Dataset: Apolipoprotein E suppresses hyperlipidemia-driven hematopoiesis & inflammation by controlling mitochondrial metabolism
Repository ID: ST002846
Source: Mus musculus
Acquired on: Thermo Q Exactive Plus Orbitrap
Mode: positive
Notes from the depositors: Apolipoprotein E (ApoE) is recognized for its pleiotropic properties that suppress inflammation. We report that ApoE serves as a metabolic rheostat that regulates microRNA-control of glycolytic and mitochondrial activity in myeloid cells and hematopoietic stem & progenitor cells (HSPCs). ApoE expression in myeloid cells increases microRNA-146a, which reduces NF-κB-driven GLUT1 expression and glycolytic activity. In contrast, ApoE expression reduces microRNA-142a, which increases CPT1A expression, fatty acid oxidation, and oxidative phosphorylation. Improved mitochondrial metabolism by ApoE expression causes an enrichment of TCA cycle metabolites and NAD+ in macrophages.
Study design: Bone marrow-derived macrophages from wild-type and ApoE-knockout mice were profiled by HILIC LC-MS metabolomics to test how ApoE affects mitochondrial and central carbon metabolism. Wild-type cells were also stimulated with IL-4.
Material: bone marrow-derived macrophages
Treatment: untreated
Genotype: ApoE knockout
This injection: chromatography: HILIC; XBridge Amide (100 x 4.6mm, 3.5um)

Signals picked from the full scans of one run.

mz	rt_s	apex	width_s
449.2289	472	4.4e5	7
132.0836	472	4.1e5	12
132.1132	472	3.4e5	10
351.2115	472	2.7e5	7
324.0909	472	2.5e5	7
237.0866	472	1.7e5	10
189.1231	472	1.5e5	17
202.1183	472	1.4e5	7
104.0817	472	1.2e5	7
129.1021	472	1.1e5	57
122.0963	472	1.0e5	52
198.0102	473	3.2e5	20
132.1179	473	3.1e5	10
271.0962	473	2.4e5	8
156.9838	473	1.5e5	13
160.0425	473	1.5e5	15
126.0548	473	1.4e5	32
100.0756	473	1.3e5	42
211.9839	473	1.1e5	20
132.1334	473	1.0e5	13
188.1279	473	1.0e5	40
146.1174	473	8.5e4	22
346.0717	473	8.1e4	10
232.9134	473	6.9e4	8
186.0870	475	8.8e5	8
391.0716	475	8.7e5	12
132.0958	475	7.8e5	30
140.0016	475	5.3e5	50
255.1185	475	2.9e5	10
135.0026	475	2.8e5	17
133.1020	475	2.3e5	12
159.0761	475	2.0e5	25
145.1079	475	1.7e5	12
397.0791	475	1.3e5	8
125.0709	475	1.2e5	37
138.0546	475	1.2e5	25
139.0178	475	1.0e5	17
289.0695	475	9.4e4	10
132.8115	475	9.2e4	12
131.3976	475	9.0e4	12
120.0555	475	8.5e4	67
260.1601	475	7.2e4	13
158.0121	475	5.3e4	17
375.0976	477	6.9e5	15
206.0771	477	6.8e5	25
410.1370	477	6.1e5	12
199.0388	477	4.2e5	50
184.0451	477	2.9e5	20
150.9766	477	2.2e5	17
201.0730	477	2.1e5	8
413.0537	477	1.7e5	10
224.0427	477	1.5e5	7
185.0210	477	1.5e5	22
132.0482	477	1.4e5	12
196.1178	477	1.3e5	8
213.9340	477	1.3e5	17
242.0525	477	1.3e5	22
238.9869	477	1.3e5	20
364.1414	477	1.1e5	10
214.9425	477	1.1e5	12
200.1643	477	1.0e5	46
197.9603	477	1.0e5	17
215.9830	477	9.6e4	17
229.1543	477	8.6e4	13
374.2273	477	8.4e4	12
331.1083	477	8.0e4	8
154.0860	477	6.0e4	10
114.0661	478	7.0e5	84
104.0705	478	5.1e5	34
76.0756	478	4.8e5	15
337.1417	478	3.2e5	20
266.1052	478	1.7e5	17
131.0815	478	1.4e5	77
347.0821	478	1.2e5	10
226.9715	478	9.8e4	7
198.0525	478	8.2e4	10
175.1075	480	4.7e5	18
106.0861	480	3.7e5	13
260.0527	480	1.3e5	12
386.1232	480	1.1e5	10
69.0448	480	9.6e4	62
176.0655	480	7.8e4	20
186.1121	480	5.3e4	12
402.0971	482	2.2e5	10
224.0944	482	2.1e5	12
278.1052	482	1.7e5	13
221.0917	482	1.6e5	10
202.0706	482	1.4e5	7
134.0808	482	1.3e5	24
84.0807	482	1.3e5	42
86.0599	482	1.0e5	27
192.0393	482	1.0e5	17
244.0788	482	9.8e4	10
212.1026	482	9.1e4	8
210.0524	482	6.1e4	10
203.0313	484	9.4e5	9
186.0578	484	6.4e5	15
168.0628	484	6.4e5	9
183.0613	484	4.9e5	50
146.0810	484	4.5e5	13
